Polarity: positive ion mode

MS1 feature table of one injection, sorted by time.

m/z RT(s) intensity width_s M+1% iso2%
668.573 992 7.7e1 4 - -
415.295 992 7.5e1 4 - -
411.355 992 6.9e1 6 - -
924.235 992 6.2e1 9 79 75
665.645 992 5.4e1 6 - -
702.665 992 5.1e1 6 - -
336.291 992 4.7e1 4 - -
621.399 992 3.8e1 4 - -
661.467 992 1.3e2 10 - -
648.618 992 1.1e2 4 - -
671.542 992 9.3e1 4 - -
461.364 992 8.6e1 15 - -
633.595 992 8.6e1 3 - -
599.492 992 8.3e1 3 - -
652.551 992 7.9e1 5 - -
499.386 992 7.7e1 7 - -
291.247 992 5.4e1 7 - -
654.187 992 4.4e1 8 - -
735.439 993 1.1e2 5 - -
678.661 993 8.9e1 5 - -
663.459 993 7.1e1 5 - -
484.473 993 6.7e1 9 - -
377.299 993 6.7e1 4 - -
790.563 993 6.5e1 5 - -
371.267 993 6.3e1 13 - -
381.315 993 5.5e1 9 - -
716.528 993 5.1e1 10 - -
630.441 993 4.7e1 4 - -
704.512 993 4.5e1 7 - -
385.280 993 4.1e1 4 - -
659.493 993 7.7e1 7 - -
555.427 993 5.9e1 3 - -
527.525 993 5.6e1 6 - -
421.346 993 5.5e1 5 - -
772.583 993 4.6e1 5 - -
736.428 993 4.5e1 4 - -
617.456 994 1.4e2 5 - -
525.500 994 9.4e1 9 - -
453.323 994 7.1e1 4 - -
754.632 994 4.8e1 3 - -
716.676 994 3.8e1 5 - -
542.425 994 1.3e2 11 - -
627.507 994 1.1e2 5 - -
470.455 994 5.5e1 4 - -
426.386 994 5.3e1 5 - -
405.309 994 4.2e1 5 - -
655.196 994 4.2e1 5 - -
626.179 995 1.0e2 10 53 33
513.393 995 9.2e1 8 - -
451.373 995 9.1e1 3 - -
517.434 995 7.4e1 5 - -
597.482 995 7.0e1 10 - -
615.157 995 6.3e1 4 - -
718.675 995 4.3e1 4 - -
523.471 995 1.4e2 5 - -
551.511 995 1.2e2 9 - -
491.407 995 1.2e2 33 - -
423.336 995 9.3e1 4 - -
575.410 995 8.3e1 6 - -
541.536 995 6.0e1 6 - -
570.583 995 4.6e1 12 - -
514.512 995 3.8e1 6 - -
530.429 996 1.3e2 5 - -
447.328 996 1.2e2 3 - -
465.394 996 1.1e2 17 - -
473.348 996 8.7e1 12 - -
345.236 996 4.2e1 6 - -
581.556 996 1.3e2 18 - -
478.422 996 9.4e1 3 - -
502.408 996 8.5e1 14 - -
597.470 996 6.7e1 5 - -
713.590 996 5.0e1 3 - -
322.290 996 3.3e1 4 - -
466.407 997 1.3e2 3 - -
481.421 997 1.2e2 8 - -
619.576 997 1.0e2 5 - -
610.604 997 9.9e1 6 - -
619.436 997 6.9e1 5 - -
625.610 997 5.8e1 4 - -
513.505 997 5.4e1 6 - -
710.605 997 4.9e1 8 - -
772.572 997 4.6e1 4 - -
433.332 997 4.6e1 4 - -
368.296 997 4.4e1 3 - -
694.692 997 3.6e1 4 - -
567.542 998 1.3e2 31 - -
481.410 998 1.2e2 5 - -
664.635 998 1.0e2 10 - -
545.455 998 9.0e1 12 - -
698.594 998 8.2e1 8 - -
486.381 998 8.1e1 5 - -
654.564 998 7.7e1 6 - -
515.408 998 7.1e1 20 - -
610.502 998 5.3e1 6 - -
579.541 998 1.2e2 11 - -
424.353 998 1.2e2 5 - -
547.465 998 1.1e2 6 - -
518.452 998 1.1e2 11 - -
415.289 998 8.3e1 5 - -
647.594 998 6.7e1 3 - -
555.427 998 6.1e1 3 - -
533.349 998 5.9e1 8 - -
500.395 998 5.7e1 9 - -
389.274 998 5.4e1 13 - -
436.369 999 1.3e2 4 - -
450.392 999 1.3e2 8 - -
473.354 999 1.0e2 16 - -
503.414 999 9.5e1 4 - -
439.383 999 8.2e1 13 - -
470.445 999 7.2e1 7 - -
399.300 999 6.8e1 6 - -
514.425 999 6.4e1 8 - -
542.553 999 3.9e1 6 - -
507.438 999 1.1e2 6 - -
379.297 999 1.1e2 10 - -
464.403 999 1.0e2 23 - -
397.323 999 8.1e1 12 - -
699.576 999 7.5e1 3 - -
419.352 999 7.1e1 4 - -
586.419 999 6.6e1 4 - -
707.468 999 5.1e1 8 - -
511.388 999 4.9e1 5 - -
636.607 1000 1.3e2 7 - -
668.577 1000 7.9e1 4 - -
443.328 1000 7.9e1 9 - -
540.426 1000 7.2e1 17 - -
403.293 1000 5.9e1 10 - -
740.621 1000 5.5e1 6 - -
434.360 1000 5.0e1 10 - -
353.286 1000 3.9e1 5 - -
182.191 1000 3.7e1 11 - -
648.609 1000 1.4e2 13 - -
531.421 1000 1.2e2 5 - -
571.453 1000 1.2e2 6 - -
561.484 1000 1.1e2 7 - -
424.359 1000 1.1e2 10 - -
621.574 1000 1.1e2 3 - -
261.144 1000 1.0e2 4 - -
429.229 1000 9.7e1 4 - -
517.427 1000 8.9e1 4 - -
672.608 1000 8.1e1 10 - -
644.466 1000 6.8e1 21 - -
583.476 1000 6.7e1 4 - -
705.496 1000 6.6e1 4 - -
665.640 1000 5.7e1 3 - -
556.559 1000 5.4e1 8 - -
706.677 1000 4.8e1 3 - -
687.620 1000 4.1e1 8 - -
625.630 1000 3.5e1 4 - -
521.458 1001 1.3e2 8 - -
447.338 1001 1.1e2 5 - -
642.550 1001 1.1e2 3 - -
585.472 1001 9.4e1 5 - -
377.295 1001 5.4e1 4 - -
636.618 1001 1.3e2 6 - -
572.426 1001 1.2e2 5 - -
783.546 1001 9.0e1 4 - -
751.457 1001 8.4e1 3 - -
501.384 1001 8.2e1 19 - -
661.599 1001 7.6e1 4 - -
102.083 1001 7.1e1 4 - -
689.505 1001 5.3e1 5 - -
527.528 1001 4.4e1 5 - -
758.563 1001 4.1e1 7 - -
417.299 1001 3.9e1 2 - -
591.375 1001 3.6e1 8 - -
563.507 1002 1.2e2 8 - -
559.470 1002 9.9e1 9 - -
459.334 1002 9.6e1 19 - -
443.325 1002 8.9e1 9 - -
476.400 1002 8.9e1 21 - -
676.643 1002 8.9e1 8 - -
674.630 1002 8.4e1 9 - -
663.448 1002 5.7e1 8 - -
407.328 1002 5.1e1 7 - -
500.502 1002 4.1e1 3 - -
577.523 1002 1.1e2 5 - -
670.561 1002 1.1e2 6 - -
497.470 1002 8.0e1 5 - -
470.450 1002 6.6e1 8 - -
597.601 1002 4.8e1 5 - -
596.580 1003 1.4e2 9 - -
503.409 1003 1.1e2 6 - -
519.438 1003 9.7e1 9 - -
617.550 1003 8.1e1 17 - -
539.409 1003 6.0e1 7 - -
454.364 1003 1.4e2 8 - -
523.478 1003 1.4e2 7 - -
526.516 1003 1.2e2 19 - -
490.414 1003 9.6e1 9 - -
744.552 1003 8.9e1 7 - -
633.581 1003 8.1e1 4 - -
600.432 1003 6.4e1 5 - -
611.609 1003 5.6e1 11 - -
291.246 1003 5.0e1 5 - -
368.306 1003 4.7e1 4 - -
649.424 1003 4.1e1 6 - -
424.356 1004 1.2e2 4 - -
415.290 1004 9.1e1 11 - -
685.561 1004 8.7e1 11 - -
515.413 1004 6.9e1 3 - -
457.342 1004 5.4e1 8 - -
385.281 1004 5.1e1 10 - -
639.631 1004 4.8e1 5 - -
433.337 1004 4.7e1 10 - -
598.606 1004 4.3e1 5 - -
816.598 1004 3.8e1 3 - -
195.123 1004 3.3e1 6 - -
542.417 1004 1.2e2 5 - -
684.572 1004 1.2e2 17 - -
511.477 1004 8.9e1 3 - -
726.609 1004 7.5e1 3 - -
714.547 1004 6.3e1 6 - -
724.609 1004 6.2e1 3 - -
745.567 1004 5.2e1 3 - -
556.565 1004 4.9e1 8 - -
766.660 1004 3.7e1 7 - -
357.253 1005 1.3e2 45 - -
657.537 1005 1.2e2 4 - -
558.475 1005 1.1e2 20 - -
533.459 1005 9.5e1 5 - -
599.482 1005 9.2e1 7 - -
461.365 1005 8.9e1 14 - -
489.327 1005 8.5e1 4 - -
655.533 1005 8.2e1 3 - -
788.571 1005 6.7e1 6 - -
649.623 1005 6.1e1 5 - -
673.616 1005 5.2e1 9 - -
772.557 1005 4.2e1 7 - -
605.548 1005 1.4e2 16 - -
523.484 1005 1.3e2 2 - -
537.496 1005 1.3e2 5 - -
621.583 1005 1.2e2 5 - -
459.340 1005 8.8e1 4 - -
462.384 1005 7.9e1 8 - -
669.577 1005 7.6e1 4 - -
407.325 1005 5.1e1 3 - -
772.570 1005 4.8e1 5 - -
442.423 1005 4.3e1 6 - -
635.408 1005 3.9e1 3 - -
518.448 1006 1.3e2 25 - -
491.400 1006 1.2e2 4 - -
676.629 1006 1.1e2 5 - -
517.416 1006 1.1e2 9 - -
658.599 1006 1.1e2 10 - -
598.503 1006 1.0e2 6 - -
664.645 1006 8.7e1 10 - -
561.389 1006 5.6e1 5 - -
697.560 1006 5.6e1 4 - -
354.280 1006 5.5e1 6 - -
382.327 1006 5.0e1 10 - -
711.578 1006 4.9e1 5 - -
402.280 1006 4.7e1 5 - -
716.676 1006 3.9e1 4 - -
359.232 1006 3.4e1 5 - -
535.475 1006 1.4e2 23 - -
452.393 1006 1.2e2 27 - -
547.473 1006 1.1e2 10 - -
544.459 1006 1.0e2 16 - -
497.462 1006 7.1e1 5 - -
513.500 1006 5.1e1 5 - -
427.384 1006 4.7e1 6 - -
653.645 1006 4.0e1 5 - -
352.292 1006 3.8e1 3 - -
499.489 1006 3.8e1 5 - -
636.615 1007 1.3e2 4 - -
595.572 1007 1.2e2 11 - -
451.375 1007 9.6e1 6 - -
690.643 1007 8.5e1 7 - -
273.162 1007 8.2e1 40 - -
514.414 1007 7.7e1 6 - -
486.385 1007 6.3e1 17 - -
435.358 1007 6.2e1 5 - -
460.366 1007 6.1e1 9 - -
483.365 1007 5.7e1 4 - -
511.386 1007 5.1e1 5 - -
707.460 1007 4.6e1 4 - -
760.556 1007 4.1e1 7 - -
322.287 1007 3.4e1 5 - -
542.421 1007 1.3e2 9 - -
591.536 1007 1.3e2 11 - -
569.456 1007 1.0e2 11 - -
671.559 1007 8.5e1 4 - -
672.509 1007 7.1e1 4 - -
751.499 1007 6.3e1 3 - -
313.229 1007 5.5e1 8 - -
377.294 1007 5.0e1 3 - -
556.438 1008 1.4e2 14 - -
577.524 1008 1.2e2 4 - -
609.586 1008 1.0e2 18 - -
371.290 1008 1.0e2 16 - -
499.384 1008 9.7e1 14 - -
463.385 1008 9.6e1 20 - -
475.381 1008 8.7e1 8 - -
712.602 1008 7.9e1 5 - -
429.313 1008 7.3e1 5 - -
336.284 1008 4.9e1 9 - -
644.579 1008 1.3e2 15 - -
485.377 1008 1.3e2 8 - -
700.550 1008 1.2e2 7 - -
589.507 1008 1.2e2 5 - -
436.368 1008 9.1e1 6 - -
616.439 1008 8.1e1 10 - -
659.598 1008 5.0e1 4 - -
691.654 1008 4.5e1 4 - -
763.491 1008 4.1e1 5 - -
689.657 1008 3.7e1 6 - -
438.375 1009 1.4e2 24 - -
702.521 1009 1.4e2 19 - -
850.213 1009 1.2e2 5 69 58
543.432 1009 1.0e2 7 - -
516.431 1009 8.6e1 29 - -
746.544 1009 8.3e1 15 - -
728.561 1009 8.1e1 5 - -
533.345 1009 6.1e1 6 - -
747.536 1009 6.0e1 8 - -
412.375 1009 4.7e1 7 - -
349.283 1009 3.8e1 7 - -
802.612 1009 3.5e1 5 - -
512.497 1009 1.2e2 9 - -
526.509 1009 1.1e2 5 - -
380.316 1009 8.6e1 14 - -
672.603 1009 8.5e1 4 - -
511.477 1009 8.5e1 3 - -
425.363 1009 8.0e1 10 - -
788.588 1009 6.7e1 6 - -
367.301 1009 6.5e1 29 - -
738.601 1009 5.7e1 5 - -
500.398 1009 5.4e1 5 - -
414.268 1009 4.4e1 5 - -
428.394 1009 3.7e1 7 - -
398.352 1009 3.7e1 5 - -
642.559 1010 1.2e2 12 - -
558.471 1010 1.1e2 6 - -
623.595 1010 8.9e1 11 - -
597.476 1010 7.7e1 3 - -
726.593 1010 7.6e1 4 - -
423.350 1010 7.5e1 5 - -
448.366 1010 6.8e1 10 - -
728.665 1010 5.7e1 5 - -
702.659 1010 5.1e1 6 - -
718.684 1010 4.5e1 11 - -
723.598 1010 4.2e1 5 - -
458.353 1010 4.2e1 8 - -
834.599 1010 4.0e1 6 - -
357.256 1010 1.3e2 15 - -
607.567 1010 1.3e2 11 - -
601.485 1010 1.3e2 4 - -
598.507 1010 1.2e2 4 - -
635.594 1010 1.1e2 10 - -
643.535 1010 9.4e1 9 - -
498.483 1010 9.3e1 11 - -
503.409 1010 9.3e1 5 - -
437.370 1010 9.0e1 4 - -
631.571 1010 8.1e1 8 - -
435.351 1010 7.5e1 10 - -
422.356 1010 6.9e1 15 - -
790.565 1010 6.0e1 9 - -
407.328 1010 5.9e1 6 - -
146.981 1010 5.8e1 38 - -
421.341 1010 5.3e1 8 - -
352.296 1010 4.8e1 4 - -
714.660 1010 3.6e1 3 - -
481.419 1011 1.2e2 7 - -
745.556 1011 6.5e1 7 - -
405.304 1011 6.3e1 6 - -
513.496 1011 5.0e1 7 - -
739.564 1011 4.1e1 4 - -
444.327 1011 3.9e1 7 - -
479.414 1011 1.0e2 5 - -
553.530 1011 9.5e1 7 - -
541.430 1011 8.1e1 7 - -
554.426 1011 7.0e1 6 - -
446.333 1011 6.7e1 4 - -
661.614 1011 6.3e1 5 - -
724.601 1011 5.6e1 4 - -
497.359 1011 4.8e1 5 - -
563.497 1012 1.4e2 6 - -
441.354 1012 1.3e2 5 - -
638.629 1012 9.4e1 3 - -
502.409 1012 8.7e1 6 - -
273.165 1012 8.5e1 14 - -
473.361 1012 8.5e1 4 - -
540.145 1012 7.9e1 5 - -
663.621 1012 7.6e1 7 - -
550.165 1012 6.4e1 6 - -
457.337 1012 5.1e1 5 - -
579.540 1012 1.3e2 5 - -
467.408 1012 9.9e1 10 - -
584.475 1012 9.7e1 3 - -
464.398 1012 9.1e1 7 - -
633.586 1012 8.9e1 3 - -
652.639 1012 8.4e1 3 - -
703.526 1012 7.8e1 20 - -
489.327 1012 6.8e1 5 - -
700.651 1012 6.2e1 6 - -
697.583 1012 6.2e1 6 - -
705.493 1012 4.8e1 4 - -
557.076 1012 4.4e1 4 - -
195.119 1012 3.4e1 7 - -
